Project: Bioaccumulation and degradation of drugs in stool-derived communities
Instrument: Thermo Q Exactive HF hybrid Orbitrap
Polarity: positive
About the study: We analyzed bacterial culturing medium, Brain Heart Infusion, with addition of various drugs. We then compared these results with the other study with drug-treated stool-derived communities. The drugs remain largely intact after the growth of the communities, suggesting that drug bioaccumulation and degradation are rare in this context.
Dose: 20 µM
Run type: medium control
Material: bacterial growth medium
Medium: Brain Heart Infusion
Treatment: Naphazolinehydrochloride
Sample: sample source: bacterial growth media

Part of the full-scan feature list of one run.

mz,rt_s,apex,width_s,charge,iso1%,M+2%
243.1486,59,4.2e6,8,1,26,-
226.0683,59,2.4e6,7,-,-,-
433.2421,59,2.1e6,11,-,-,-
280.1057,59,1.8e6,9,-,-,-
265.0007,59,1.5e6,3,-,-,-
115.0551,59,1.2e6,5,-,-,-
85.0401,59,1.0e6,7,-,-,-
214.1329,59,9.9e5,9,-,-,-
269.1496,59,8.6e5,6,-,-,-
129.0660,59,8.5e5,7,-,-,-
128.0708,59,7.2e5,19,-,-,-
151.0424,59,7.1e5,3,-,-,-
150.0584,59,5.8e5,7,-,-,-
154.1589,59,5.0e5,4,-,-,-
129.1023,59,1.9e6,6,-,-,-
212.0683,59,1.2e6,8,-,-,-
273.0169,59,6.1e5,7,-,-,-
173.0920,59,6.1e5,6,-,-,-
369.1655,59,5.9e5,2,-,-,-
107.0606,59,5.7e5,4,-,-,-
133.0319,59,5.4e5,2,-,-,-
485.2757,59,4.4e5,3,-,-,-
197.1286,59,2.6e6,11,-,-,-
398.0645,59,1.7e6,6,-,-,-
414.0957,59,1.1e6,5,-,-,-
144.1019,59,8.4e5,9,-,-,-
456.3180,59,8.2e5,8,-,-,-
283.1088,59,6.7e5,7,-,-,-
345.0381,59,6.6e5,4,-,-,-
250.9674,59,5.6e5,3,-,-,-
412.2638,60,4.4e6,9,1,16,-
356.2180,60,3.5e6,6,1,17,-
200.1112,60,3.1e6,7,-,-,-
154.9902,60,2.2e6,11,-,-,-
200.0915,60,1.1e6,9,-,-,-
386.0644,60,9.8e5,6,-,-,-
228.1231,60,7.1e5,6,-,-,-
274.1760,60,6.8e5,10,-,-,-
371.0536,60,6.7e5,4,-,-,-
473.2611,60,6.3e5,10,-,-,-
